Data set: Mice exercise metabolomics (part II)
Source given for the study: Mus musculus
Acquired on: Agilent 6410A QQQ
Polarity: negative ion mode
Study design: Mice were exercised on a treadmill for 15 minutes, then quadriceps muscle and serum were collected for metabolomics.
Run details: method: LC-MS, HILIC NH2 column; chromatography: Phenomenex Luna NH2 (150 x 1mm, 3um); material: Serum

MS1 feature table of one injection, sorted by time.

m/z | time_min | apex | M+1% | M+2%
699.502 | 2.87 | 2.0e3 | - | -
435.234 | 2.87 | 1.7e3 | - | -
419.225 | 2.87 | 1.4e3 | - | -
232.927 | 2.87 | 1.2e3 | - | -
155.951 | 2.87 | 1.1e3 | - | -
709.562 | 2.89 | 3.1e3 | 45 | -
842.566 | 2.89 | 1.7e3 | - | -
213.145 | 2.89 | 1.5e3 | - | -
279.236 | 2.89 | 1.4e3 | - | -
461.244 | 2.89 | 1.4e3 | - | -
533.289 | 2.89 | 1.4e3 | - | -
844.542 | 2.89 | 1.3e3 | - | -
475.259 | 2.89 | 1.3e3 | - | -
675.500 | 2.89 | 1.2e3 | - | -
377.198 | 2.89 | 1.1e3 | - | -
367.360 | 2.89 | 1.0e3 | - | -
163.064 | 2.91 | 3.0e3 | - | -
805.612 | 2.91 | 2.5e3 | - | -
165.080 | 2.91 | 2.0e3 | - | -
233.055 | 2.91 | 1.9e3 | - | -
359.181 | 2.91 | 1.8e3 | - | -
841.550 | 2.91 | 1.7e3 | - | -
803.600 | 2.91 | 1.5e3 | - | -
807.622 | 2.91 | 1.4e3 | - | -
694.957 | 2.91 | 1.1e3 | - | -
968.003 | 2.91 | 1.0e3 | - | -
391.201 | 2.92 | 2.1e3 | - | -
127.041 | 2.92 | 1.8e3 | - | -
403.207 | 2.92 | 1.7e3 | - | -
185.157 | 2.92 | 1.7e3 | - | -
375.189 | 2.92 | 1.6e3 | - | -
225.097 | 2.92 | 1.4e3 | - | -
644.959 | 2.92 | 1.2e3 | - | -
153.092 | 2.92 | 1.2e3 | - | -
330.985 | 2.92 | 1.1e3 | - | -
793.559 | 2.94 | 3.7e3 | - | -
253.220 | 2.94 | 3.3e3 | - | -
181.076 | 2.94 | 2.7e3 | - | -
818.558 | 2.94 | 2.5e3 | - | -
419.219 | 2.94 | 1.4e3 | - | -
